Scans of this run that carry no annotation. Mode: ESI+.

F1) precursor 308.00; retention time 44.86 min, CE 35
#Ion m/z	intensity
108.88	1
139.91	1
193.98	1
200.77	1
217.82	1
219.10	1
233.80	1
243.88	1
248.79	1
249.84	1
254.76	1
266.76	1
273.17	1
277.31	1
279.73	1
282.05	1
285.71	1
287.17	1
289.69	1
290.74	1
304.06	1
307.65	100

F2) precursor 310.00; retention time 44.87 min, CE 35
#Ion m/z	intensity
309.68	100

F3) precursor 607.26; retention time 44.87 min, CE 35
#Ion m/z	intensity
607.01	100

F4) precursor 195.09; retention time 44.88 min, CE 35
#Ion m/z	intensity
194.71	100

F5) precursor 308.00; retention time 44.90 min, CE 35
#Ion m/z	intensity
134.90	1
150.93	1
156.81	1
162.99	1
169.91	1
177.97	1
193.79	1
198.01	1
217.97	1
219.10	1
230.83	1
235.79	1
251.86	1
254.83	1
261.84	1
266.89	1
276.73	1
279.87	1
298.96	1
307.65	100

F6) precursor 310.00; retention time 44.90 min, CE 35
#Ion m/z	intensity
117.95	1
164.02	1
175.83	1
217.94	1
234.89	1
238.76	1
249.92	1
250.77	1
251.88	1
263.91	1
264.97	1
267.70	1
268.81	1
281.89	1
283.03	1
289.25	1
291.76	1
292.82	1
296.02	1
309.63	100

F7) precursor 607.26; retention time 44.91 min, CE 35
#Ion m/z	intensity
607.03	100

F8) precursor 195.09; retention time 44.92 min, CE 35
#Ion m/z	intensity
176.95	1
194.71	100

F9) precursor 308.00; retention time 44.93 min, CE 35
#Ion m/z	intensity
154.82	1
203.80	1
214.86	1
248.94	1
265.71	1
272.73	1
280.76	1
284.29	1
287.32	1
290.06	1
290.73	1
307.61	100

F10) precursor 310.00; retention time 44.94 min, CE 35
#Ion m/z	intensity
309.67	100

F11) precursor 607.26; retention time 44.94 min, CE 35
#Ion m/z	intensity
607.00	100

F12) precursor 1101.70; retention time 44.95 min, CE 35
#Ion m/z	intensity
338.99	3
485.02	9
485.98	10
487.07	2
513.88	2
607.04	3
608.17	5
646.90	8
648.06	16
665.02	71
665.99	100
745.99	2
834.84	3
859.29	2
860.18	10
875.05	3
876.04	2
892.27	16
893.20	28
971.06	5
989.20	3
1043.54	20
1044.17	58
1074.30	2
1084.29	57
1085.17	2

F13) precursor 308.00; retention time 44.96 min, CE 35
#Ion m/z	intensity
111.89	1
153.92	1
166.97	1
195.77	1
209.95	1
234.06	1
239.87	1
266.97	1
272.30	1
279.69	1
280.71	1
287.01	1
289.84	1
290.89	1
293.19	1
298.98	1
307.62	100

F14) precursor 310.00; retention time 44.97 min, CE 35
#Ion m/z	intensity
108.84	1
136.97	1
137.84	1
154.81	1
206.90	1
210.82	1
231.98	1
233.06	1
234.02	1
236.03	1
245.99	1
249.79	1
250.81	1
252.02	1
257.97	1
263.74	1
268.75	1
274.79	1
281.69	1
283.10	1
291.82	1
292.75	1
309.65	100

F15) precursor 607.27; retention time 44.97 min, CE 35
#Ion m/z	intensity
607.00	100

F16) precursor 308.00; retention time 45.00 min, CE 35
#Ion m/z	intensity
131.05	1
142.85	1
207.76	1
231.82	1
248.73	1
261.80	1
266.76	1
276.88	1
279.72	1
280.84	1
289.69	1
290.84	1
299.01	1
307.62	100

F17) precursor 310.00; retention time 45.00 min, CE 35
#Ion m/z	intensity
140.10	1
148.82	1
151.91	1
181.90	1
213.91	1
241.94	1
248.77	1
250.85	1
251.80	1
263.73	1
266.92	1
267.72	1
281.71	1
282.94	1
291.81	1
292.91	1
304.37	1
309.65	100

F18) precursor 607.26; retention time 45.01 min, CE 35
#Ion m/z	intensity
606.97	100

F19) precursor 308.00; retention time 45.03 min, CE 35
#Ion m/z	intensity
122.85	1
141.85	1
150.98	1
247.74	1
248.72	1
249.73	1
266.78	1
284.84	1
289.12	1
289.97	1
290.83	1
298.91	1
307.62	100

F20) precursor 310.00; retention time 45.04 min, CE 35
#Ion m/z	intensity
135.93	1
190.88	1
196.93	1
204.96	1
211.13	1
246.74	1
249.76	1
251.88	1
263.72	1
268.75	1
281.89	1
282.92	1
289.18	1
289.87	1
291.69	1
292.89	1
309.60	100

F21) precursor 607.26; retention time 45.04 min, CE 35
#Ion m/z	intensity
607.02	100

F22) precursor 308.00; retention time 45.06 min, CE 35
#Ion m/z	intensity
192.06	1
230.06	1
247.91	1
272.10	1
280.82	1
287.20	1
289.23	1
289.93	1
290.90	1
307.63	100

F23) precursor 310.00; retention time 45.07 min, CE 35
#Ion m/z	intensity
117.97	1
141.88	1
190.89	1
214.07	1
228.82	1
229.88	1
251.05	1
252.01	1
263.85	1
264.87	1
265.76	1
268.78	1
273.87	1
281.88	1
291.21	1
291.92	1
292.89	1
309.65	100

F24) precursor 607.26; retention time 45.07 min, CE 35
#Ion m/z	intensity
607.03	100

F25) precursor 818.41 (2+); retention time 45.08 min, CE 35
#Ion m/z	intensity
415.00	1
454.97	1
471.97	2
472.97	1
571.02	1
572.11	1
642.05	1
643.16	1
679.56	1
680.29	2
736.39	8
737.26	3
744.42	2
745.29	1
777.91	1
786.49	22
787.30	7
808.13	1
809.54	15
810.50	24
818.11	100
818.81	77
994.13	1
995.11	1
1065.14	1
1066.35	1
1164.19	4
1165.26	4
1166.28	2
1221.29	1
1222.39	1
1358.48	1
1359.57	1

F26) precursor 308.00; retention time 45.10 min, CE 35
#Ion m/z	intensity
123.99	1
139.08	1
168.92	1
172.80	1
206.88	1
231.91	1
239.82	1
248.92	1
250.18	1
273.14	1
279.88	1
281.83	1
284.19	1
284.96	1
289.80	1
290.87	1
293.72	1
298.92	1
307.65	100

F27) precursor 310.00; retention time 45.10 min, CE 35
#Ion m/z	intensity
155.89	5
186.85	5
187.88	5
205.84	4
220.87	3
221.77	6
227.99	5
233.93	4
235.92	10
242.85	13
252.01	7
263.25	2
264.02	4
267.76	100
268.73	14
279.72	4
282.75	4
286.71	4
290.92	15
291.86	46
292.87	11

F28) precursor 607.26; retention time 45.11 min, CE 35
#Ion m/z	intensity
606.95	100

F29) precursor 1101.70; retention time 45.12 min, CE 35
#Ion m/z	intensity
340.03	2
484.99	7
486.02	8
503.89	2
608.06	6
646.93	9
648.04	17
664.97	61
666.06	100
746.07	2
834.96	3
859.10	3
860.20	5
876.24	2
891.01	2
892.04	13
893.12	19
971.31	4
1044.00	61
1084.26	46
1085.25	2

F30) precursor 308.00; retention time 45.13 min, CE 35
#Ion m/z	intensity
169.05	1
191.91	1
202.05	1
232.90	1
236.85	1
248.82	1
265.74	1
279.32	1
279.94	1
289.82	1
290.83	1
307.61	100

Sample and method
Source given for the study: Solanum lycopersicum
Mass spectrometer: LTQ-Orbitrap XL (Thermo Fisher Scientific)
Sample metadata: dev stage: stage 1 fruit; tissue: fruit; organism: Solanum lycopersicum; cultivar: Micro-Tom; ecotype: Micro-Tom
Data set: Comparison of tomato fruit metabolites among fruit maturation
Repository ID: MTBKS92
